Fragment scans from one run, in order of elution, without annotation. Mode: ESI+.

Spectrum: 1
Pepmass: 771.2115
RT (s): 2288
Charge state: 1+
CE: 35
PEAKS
(271.1537,999); (272.1078,609); (273.1415,91)
$$$$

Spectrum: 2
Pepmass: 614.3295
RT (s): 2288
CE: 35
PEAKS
(185.0849,85); (276.2814,155); (317.9767,84)
(321.2950,105); (341.2640,265); (366.3129,97)
(381.1995,134); (412.3124,285); (426.2039,355)
(439.3427,94); (441.0441,84); (450.1345,293)
(451.1893,131); (452.3469,205); (453.5571,155)
(454.2609,108); (480.5027,223); (481.4153,357)
(482.3674,190); (487.0536,82); (492.6523,128)
(500.9626,126); (503.3881,115); (525.3736,805)
(534.7993,109); (549.4870,109); (552.5832,121)
(561.5005,127); (568.5773,299); (569.4995,133)
(570.3058,178); (578.0060,196); (586.4057,154)
(595.3421,363); (596.3704,999); (597.4613,169)
$$$$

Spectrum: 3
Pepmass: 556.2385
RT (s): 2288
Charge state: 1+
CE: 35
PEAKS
(213.2505,147); (277.0441,100); (287.1018,166)
(291.1879,193); (316.8802,99); (335.1252,227)
(341.2241,99); (367.0655,229); (381.1260,222)
(390.4819,97); (393.3060,148); (394.4193,84)
(425.1529,207); (427.2702,98); (428.2362,165)
(432.9388,171); (435.4530,79); (439.1777,107)
(454.2346,154); (469.0956,76); (470.8061,359)
(471.4194,564); (472.2439,271); (475.5695,389)
(508.6717,108); (511.2696,124); (513.3300,518)
(519.0957,124); (521.5620,164); (522.2200,292)
(529.2841,83); (534.9653,158); (539.4366,999)
(542.3470,173); (544.9874,563); (548.0744,283)
$$$$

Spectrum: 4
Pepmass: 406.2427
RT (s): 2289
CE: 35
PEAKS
(148.9216,63); (158.0847,102); (190.0827,69)
(191.1965,72); (199.0700,102); (205.0722,74)
(209.0798,999); (227.0120,355); (242.9179,74)
(263.2469,79); (301.1669,56); (303.3307,57)
(317.7029,82); (324.1853,105); (335.0875,273)
(341.3830,57); (344.2302,141); (349.3481,133)
(351.0505,87); (352.7080,108); (355.3586,69)
(357.0270,133); (360.2043,99); (361.2727,247)
(362.2162,283); (363.1179,76); (371.3507,94)
(379.1862,119); (382.6668,83); (385.3037,120)
(388.0754,887); (389.1607,219); (391.1988,87)
(392.1927,171); (392.9275,107); (396.6890,119)
$$$$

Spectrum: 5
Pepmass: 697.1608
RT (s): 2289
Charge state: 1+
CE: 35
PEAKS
(213.1587,75); (223.0558,92); (287.0970,999)
(288.2190,384); (329.2994,130); (341.2527,59)
(343.0370,68); (360.7827,97); (391.0793,89)
(431.2321,125); (449.2039,841); (450.2151,491)
(483.1406,42); (521.4511,148); (535.0404,376)
(552.3443,42); (557.1422,62); (590.4544,57)
(623.3386,46); (631.9893,107); (654.2807,109)
(661.4009,75); (665.2990,494); (666.4197,96)
(667.0216,61); (671.9205,121); (679.4028,181)
(680.3728,276)
$$$$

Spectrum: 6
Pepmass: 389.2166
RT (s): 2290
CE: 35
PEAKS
(131.0267,81); (163.0943,237); (173.0737,43)
(189.1744,65); (191.2187,86); (192.9839,67)
(209.0757,342); (227.0149,989); (312.9073,47)
(327.2794,102); (329.1028,41); (343.1256,784)
(345.2570,309); (353.1078,71); (371.1789,999)
(372.2730,218)
$$$$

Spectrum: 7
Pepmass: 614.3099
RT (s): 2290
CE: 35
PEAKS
(211.1150,73); (271.8293,122); (276.2585,97)
(323.1882,74); (341.2023,128); (342.2241,72)
(358.3810,112); (372.1884,89); (388.4400,77)
(392.1355,89); (412.3111,79); (417.9868,73)
(426.2713,82); (434.9124,230); (438.1387,72)
(452.0622,167); (467.1473,79); (471.0604,65)
(481.1298,285); (482.2216,88); (485.4305,86)
(499.2061,188); (521.0546,105); (522.1029,73)
(524.8990,71); (525.5615,379); (529.7576,69)
(533.8003,262); (547.8231,151); (551.9256,137)
(578.0367,133); (586.1685,80); (595.2100,258)
(596.1401,999); (596.8229,258); (604.9708,161)
$$$$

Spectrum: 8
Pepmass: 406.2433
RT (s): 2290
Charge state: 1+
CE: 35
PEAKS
(151.0465,68); (158.1023,119); (167.0522,73)
(179.0874,88); (199.1720,69); (201.1530,53)
(209.1242,999); (227.0612,281); (240.1689,58)
(244.0954,139); (302.1776,44); (303.1818,43)
(314.3117,50); (316.2536,55); (325.0988,60)
(334.1884,56); (346.1514,45); (360.4039,82)
(361.1273,71); (362.3147,93); (377.2118,62)
(378.2000,57); (388.3538,332); (389.2956,147)
(392.0938,45); (397.6586,82)
$$$$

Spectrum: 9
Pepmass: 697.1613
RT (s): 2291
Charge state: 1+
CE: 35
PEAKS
(287.2029,999); (288.0650,175); (313.2562,50)
(329.2854,88); (330.1742,47); (431.1606,62)
(449.0751,920); (450.1656,371); (517.2612,50)
(521.3864,107); (535.1440,94); (536.1915,74)
(541.5035,49); (544.2136,57); (594.0353,53)
(598.7928,53); (606.3847,86); (653.5011,77)
(654.5331,104); (665.4579,532); (666.3315,126)
(679.2593,183); (680.3318,59)
$$$$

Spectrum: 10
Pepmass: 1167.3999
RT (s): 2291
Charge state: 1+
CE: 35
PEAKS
(480.4847,240); (718.5764,999); (777.8423,230)
(783.7815,110); (882.5465,169); (919.5048,545)
(963.5319,149); (1030.7006,334); (1034.7410,600)
(1035.3979,468); (1039.7335,238); (1115.3030,689)
(1143.4055,269); (1149.7294,83); (1155.6736,639)
$$$$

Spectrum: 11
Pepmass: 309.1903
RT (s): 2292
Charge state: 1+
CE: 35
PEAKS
(111.0821,103); (129.0732,535); (146.9259,950)
(165.0396,112); (203.0065,45); (213.1035,53)
(217.0757,42); (231.2366,40); (235.1933,47)
(245.0742,62); (247.1259,56); (249.1042,51)
(252.3094,55); (255.2582,53); (263.1310,126)
(265.0827,89); (267.1532,42); (273.2027,61)
(277.2007,60); (279.2551,45); (281.1687,112)
(291.0666,999); (294.1370,95); (299.7560,41)
$$$$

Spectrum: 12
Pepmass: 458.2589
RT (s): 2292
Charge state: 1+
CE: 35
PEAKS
(163.1243,65); (209.0389,79); (210.1830,50)
(270.0902,44); (278.2163,55); (288.2013,156)
(289.1888,135); (296.3168,144); (306.1290,999)
(308.1552,46); (326.0747,48); (412.0934,113)
(413.1976,378); (414.2965,183); (439.2092,239)
(440.2781,410); (441.1332,73)
$$$$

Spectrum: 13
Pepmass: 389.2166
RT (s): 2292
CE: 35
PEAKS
(162.9885,147); (173.0580,62); (189.0886,56)
(191.0576,75); (209.0658,288); (226.9821,999)
(253.9222,67); (287.1703,75); (327.2395,96)
(329.1817,87); (343.2229,728); (345.1164,272)
(353.1369,124); (370.3232,98); (371.2131,887)
(372.1835,121); (373.3686,45)
$$$$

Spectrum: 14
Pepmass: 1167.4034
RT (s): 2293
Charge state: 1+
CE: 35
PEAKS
(695.7697,193); (758.3550,356); (780.7887,87)
(934.7130,377); (1004.9485,101); (1052.6454,679)
(1104.5632,243); (1149.4082,999)
$$$$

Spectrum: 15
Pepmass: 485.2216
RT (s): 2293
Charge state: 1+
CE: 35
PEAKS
(145.0906,77); (145.9290,58); (146.9761,173)
(158.8859,97); (162.8924,717); (186.9247,80)
(196.1551,112); (201.1343,153); (205.0986,80)
(237.1014,999); (247.1491,58); (279.0811,104)
(284.9461,89); (287.1361,84); (302.8467,220)
(305.0485,192); (308.8559,224); (321.1255,708)
(323.1254,213); (333.0760,179); (335.1757,305)
(338.4188,184); (339.0816,481); (352.1316,63)
(353.2055,119); (365.2595,67); (378.3119,112)
(425.1045,59); (431.1346,117); (440.6550,131)
(441.4300,66); (465.2147,84); (466.3618,503)
(467.1696,972); (468.0699,70); (476.0529,434)
$$$$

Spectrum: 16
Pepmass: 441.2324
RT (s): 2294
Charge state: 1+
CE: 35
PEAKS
(149.1803,119); (194.1586,359); (235.8823,42)
(279.1093,41); (280.0406,67); (283.1409,55)
(284.2383,45); (297.3188,42); (298.2186,197)
(308.7750,64); (340.3146,66); (360.0954,72)
(360.8877,65); (365.2531,81); (367.8582,79)
(376.2410,71); (378.7195,48); (380.0549,55)
(394.0544,85); (396.0732,54); (397.1963,56)
(398.2131,128); (405.9725,100); (420.6800,45)
(424.1157,999)
$$$$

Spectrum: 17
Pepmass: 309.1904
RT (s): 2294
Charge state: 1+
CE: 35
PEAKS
(111.0365,179); (129.0179,639); (137.0911,107)
(146.8917,999); (164.9293,155); (175.1062,74)
(179.0553,44); (182.9758,46); (235.2656,44)
(237.2234,72); (242.0869,44); (247.1277,53)
(249.1535,95); (263.0718,101); (273.2450,173)
(277.1646,85); (281.1985,117); (290.1406,208)
(291.2099,917); (292.2035,44); (294.1456,64)
$$$$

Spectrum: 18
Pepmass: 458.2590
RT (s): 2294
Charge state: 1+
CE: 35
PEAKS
(137.0217,51); (163.1433,134); (192.1525,86)
(210.2211,97); (213.1654,42); (270.1962,55)
(278.1903,97); (288.2327,180); (289.2083,237)
(295.1093,74); (296.2407,602); (306.2058,872)
(308.1769,119); (308.9831,68); (323.0328,48)
(326.2108,50); (329.2834,108); (339.1922,46)
(342.0568,76); (398.1206,45); (399.3062,47)
(410.0634,41); (411.4548,85); (412.4968,97)
(413.3341,406); (414.3789,246); (419.0498,44)
(439.3123,354); (440.4529,999); (441.4505,100)
(448.7553,65)
$$$$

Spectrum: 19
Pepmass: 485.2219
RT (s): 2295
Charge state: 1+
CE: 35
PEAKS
(144.9915,129); (146.8182,174); (159.0535,44)
(160.9315,64); (163.0198,512); (173.0718,41)
(187.0000,43); (201.1454,45); (237.1264,429)
(284.7974,78); (287.0877,43); (302.8990,136)
(304.7240,54); (308.9779,259); (320.1892,213)
(320.9114,999); (323.3218,121); (327.1592,50)
(333.2677,128); (335.1401,243); (338.3735,111)
(339.0636,417); (352.9756,58); (356.1987,43)
(420.3739,42); (431.2691,48); (441.1740,54)
(448.4778,55); (455.1871,41); (466.3075,280)
(467.3519,635); (468.5551,47); (475.8343,172)
(476.4432,117)
$$$$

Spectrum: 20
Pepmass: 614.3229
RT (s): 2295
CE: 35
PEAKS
(276.2513,423); (290.2261,82); (322.1265,90)
(323.3358,82); (348.2280,83); (379.1441,158)
(410.4116,134); (433.3268,156); (434.7175,334)
(436.2740,98); (437.2693,95); (438.3154,174)
(449.0309,108); (452.2161,112); (470.3498,121)
(479.2695,83); (480.2709,133); (481.2727,116)
(482.4951,124); (520.9911,100); (525.4377,170)
(528.9593,189); (533.0030,89); (539.5067,166)
(546.7464,256); (547.3869,119); (556.5204,116)
(558.7201,296); (565.4932,88); (569.4432,149)
(570.4800,89); (584.8752,122); (588.4656,247)
(595.1820,226); (596.3737,999); (600.6093,96)
$$$$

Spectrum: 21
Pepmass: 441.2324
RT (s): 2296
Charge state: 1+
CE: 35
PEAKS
(129.1257,70); (146.8362,115); (148.9707,127)
(194.0698,357); (262.0453,68); (271.9771,107)
(279.0300,125); (280.2141,95); (283.0568,127)
(290.2289,44); (295.1650,80); (298.1578,219)
(307.9788,67); (308.7811,58); (309.7618,106)
(321.1302,91); (334.1326,48); (339.9960,125)
(354.2295,74); (365.1091,155); (368.1463,109)
(370.7665,48); (375.9721,51); (380.1488,86)
(388.3397,62); (393.6684,89); (396.2704,58)
(397.3286,73); (398.4796,56); (406.1067,263)
(410.7719,72); (423.4267,222); (424.1386,999)
(425.2293,146); (432.7314,44); (433.4280,42)
$$$$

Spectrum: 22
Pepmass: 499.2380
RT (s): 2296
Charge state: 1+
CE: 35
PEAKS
(155.0473,117); (161.0038,308); (193.0556,74)
(218.9844,138); (229.2332,83); (233.2544,78)
(246.9430,116); (286.2136,223); (299.1214,82)
(306.1403,130); (306.9890,203); (310.9564,185)
(319.2950,266); (320.9412,407); (323.1077,282)
(335.7880,180); (337.2664,250); (338.9919,218)
(365.1661,521); (367.1620,118); (378.7176,108)
(397.3630,92); (398.8883,116); (412.3503,315)
(423.1423,89); (439.3390,111); (453.1543,92)
(454.4434,219); (455.4418,332); (462.0701,84)
(463.0874,309); (477.7558,178); (481.3214,999)
(482.2433,169); (488.1299,80); (490.1966,224)
$$$$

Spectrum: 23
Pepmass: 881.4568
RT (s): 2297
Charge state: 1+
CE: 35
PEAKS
(261.2304,205); (362.8859,562); (417.2377,88)
(420.9537,148); (428.2030,168); (454.3796,127)
(495.2554,999); (543.2821,95); (550.4005,170)
(563.0261,244); (585.2701,87); (587.2004,92)
(595.4464,118); (599.4351,188); (617.9415,124)
(644.6946,170); (653.3885,145); (704.3851,164)
(705.3177,122); (719.4704,147); (744.6752,196)
(773.4954,140); (778.4644,118); (791.4530,104)
(793.4999,170); (795.4675,156); (801.3559,128)
(820.1422,112); (821.4134,147); (823.3818,485)
(826.7365,208); (856.5587,167); (862.6480,94)
(863.4422,216); (864.2184,351); (867.6345,398)
$$$$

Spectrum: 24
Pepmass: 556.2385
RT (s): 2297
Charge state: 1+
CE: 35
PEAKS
(249.2476,83); (278.1610,50); (311.3610,90)
(313.1256,97); (323.1622,306); (340.9420,463)
(358.8256,106); (364.3021,95); (393.3535,97)
(394.1841,217); (394.8647,88); (402.2554,46)
(427.2403,96); (452.2633,79); (455.8191,74)
(470.1828,549); (471.3923,148); (474.1191,45)
(480.4368,49); (496.5117,49); (502.1917,44)
(512.1780,112); (519.6633,159); (520.7117,999)
(521.3902,157); (524.6188,110); (526.6160,223)
(534.3509,54); (537.2685,148); (538.4119,554)
(547.0544,335)
$$$$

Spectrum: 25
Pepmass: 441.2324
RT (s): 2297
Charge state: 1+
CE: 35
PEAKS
(177.1310,118); (194.0514,53); (213.1133,68)
(231.2001,107); (235.1666,98); (281.0139,85)
(307.2730,62); (309.0761,62); (310.8381,63)
(312.2659,999); (323.1447,204); (335.0998,54)
(341.1042,45); (353.1379,58); (369.4257,54)
(383.2763,70); (389.2444,48); (399.2711,167)
(407.1043,174); (424.6628,246); (425.3121,599)
(426.3689,48); (434.0555,83)
$$$$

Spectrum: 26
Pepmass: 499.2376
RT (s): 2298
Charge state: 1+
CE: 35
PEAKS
(143.1338,69); (146.0926,82); (160.9207,176)
(235.1147,93); (240.2074,70); (286.3075,108)
(306.0555,111); (307.0853,175); (311.0277,87)
(313.2415,70); (321.0295,131); (336.2455,118)
(337.3649,83); (338.9927,243); (363.9968,122)
(365.2052,137); (366.9714,225); (377.0704,73)
(385.4182,200); (396.2006,150); (398.9964,141)
(405.3454,109); (411.4060,189); (412.3372,342)
(425.0853,83); (437.0921,111); (439.5140,78)
(454.2279,134); (455.2104,228); (462.7632,201)
(463.5065,216); (480.8189,999); (481.5071,625)
(482.4562,79); (484.4713,139); (490.6581,262)
$$$$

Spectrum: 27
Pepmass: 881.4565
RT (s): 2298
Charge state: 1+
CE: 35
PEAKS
(362.3671,166); (363.0069,266); (384.9708,296)
(391.2980,138); (473.4052,146); (476.2856,206)
(484.4531,178); (495.0703,999); (501.6003,204)
(530.9194,140); (543.0964,217); (544.5790,207)
(552.7445,140); (559.4985,534); (569.3132,230)
(635.9907,543); (644.2529,153); (671.3940,539)
(682.4028,226); (686.4685,166); (687.2220,173)
(693.5612,341); (701.3083,494); (715.4198,132)
(716.5949,333); (719.1318,237); (815.3143,222)
(819.0038,350); (837.4849,397); (845.5230,193)
(849.4340,133); (854.4834,248); (862.3651,311)
(863.3647,480); (865.0427,830); (869.4196,959)
$$$$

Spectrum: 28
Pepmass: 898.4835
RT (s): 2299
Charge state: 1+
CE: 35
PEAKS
(277.0075,367); (301.0853,413); (303.2149,207)
(315.0533,144); (331.0803,134); (413.2454,404)
(428.1146,156); (458.1745,259); (508.0902,242)
(534.2371,195); (538.3142,447); (544.1581,146)
(549.3860,214); (558.0915,230); (562.0740,653)
(573.6182,134); (589.0916,427); (643.4470,172)
(653.5580,743); (662.0137,335); (676.2885,339)
(701.8447,209); (721.5977,553); (737.3676,178)
(777.5709,999); (781.5588,168); (799.9913,746)
(802.6269,184); (819.1354,379); (819.8341,232)
(822.2612,603); (837.9170,244); (861.2807,335)
(862.3343,300); (863.7453,179); (885.3289,978)
$$$$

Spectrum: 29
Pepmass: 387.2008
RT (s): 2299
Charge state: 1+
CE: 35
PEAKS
(137.0508,55); (167.0936,46); (189.1459,57)
(207.0798,289); (225.0258,999); (341.1389,43)
(343.2994,63); (369.1882,347); (377.6948,47)
$$$$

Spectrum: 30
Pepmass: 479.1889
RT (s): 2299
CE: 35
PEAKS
(317.0966,999); (347.2561,56)
$$$$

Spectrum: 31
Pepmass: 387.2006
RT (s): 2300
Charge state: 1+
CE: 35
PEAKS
(136.9897,46); (167.0975,40); (189.0600,86)
(207.1516,340); (225.0123,999); (327.1455,50)
(341.1461,65); (343.2611,48); (351.0078,54)
(369.1925,375)
$$$$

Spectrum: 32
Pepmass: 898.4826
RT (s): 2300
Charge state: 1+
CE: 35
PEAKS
(340.0169,83); (362.2142,134); (395.4023,77)
(410.3472,129); (424.3047,157); (434.0302,118)
(439.2992,203); (538.5826,227); (550.6346,94)
(565.4047,114); (596.0640,186); (626.8113,273)
(651.3025,146); (653.2060,230); (679.2924,69)
(686.7599,147); (710.6920,318); (719.9537,107)
(722.2055,324); (735.3802,152); (764.4667,96)
(766.2289,149); (769.3372,157); (800.3466,73)
(820.7005,90); (829.6453,424); (839.6384,440)
(846.1688,999); (849.4797,186); (854.2897,611)
(861.3926,147); (870.1176,70); (875.5187,136)
(880.5527,152); (881.1544,382); (884.1699,266)
$$$$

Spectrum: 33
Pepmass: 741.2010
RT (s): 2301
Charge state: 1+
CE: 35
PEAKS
(271.0790,999)
$$$$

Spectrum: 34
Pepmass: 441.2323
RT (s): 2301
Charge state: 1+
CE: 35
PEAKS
(177.0552,50); (195.0051,44); (231.2553,70)
(281.0638,55); (312.1630,999); (323.2115,75)
(397.1025,41); (399.2714,116); (407.0977,51)
(425.2649,359); (429.3271,58); (430.8312,41)
(434.0618,47)
$$$$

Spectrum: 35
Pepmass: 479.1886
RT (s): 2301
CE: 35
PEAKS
(317.1190,999); (347.1786,68)
$$$$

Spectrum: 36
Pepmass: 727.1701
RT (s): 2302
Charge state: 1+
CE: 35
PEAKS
(317.1034,999); (359.1957,81); (479.1417,680)
(547.2250,74); (565.1810,162)
$$$$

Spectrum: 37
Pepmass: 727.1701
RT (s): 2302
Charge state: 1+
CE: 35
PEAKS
(317.1005,999); (318.1737,499); (359.1242,78)
(360.1923,62); (479.1064,634); (480.2401,443)
(547.1363,58); (548.1594,50); (565.1316,173)
(566.2192,138)
$$$$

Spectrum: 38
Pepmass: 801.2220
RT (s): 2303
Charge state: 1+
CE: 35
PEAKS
(286.0982,100); (301.0731,999)
$$$$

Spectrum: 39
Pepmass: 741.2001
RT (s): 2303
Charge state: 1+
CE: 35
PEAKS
(271.0579,999)
$$$$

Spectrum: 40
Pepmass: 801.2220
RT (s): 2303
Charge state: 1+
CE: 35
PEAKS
(286.1085,85); (301.0917,999); (302.1440,129)
$$$$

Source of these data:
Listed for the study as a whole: Petroselinum crispum, blank sample
Instrument: LTQ-FT (Thermo Fisher Scientific)
Sample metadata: tissue: shoot; organism: Petroselinum crispum; treatment: cultivation shelf grown; cultivar: Paramount
Data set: LC-MS analysis of parsley
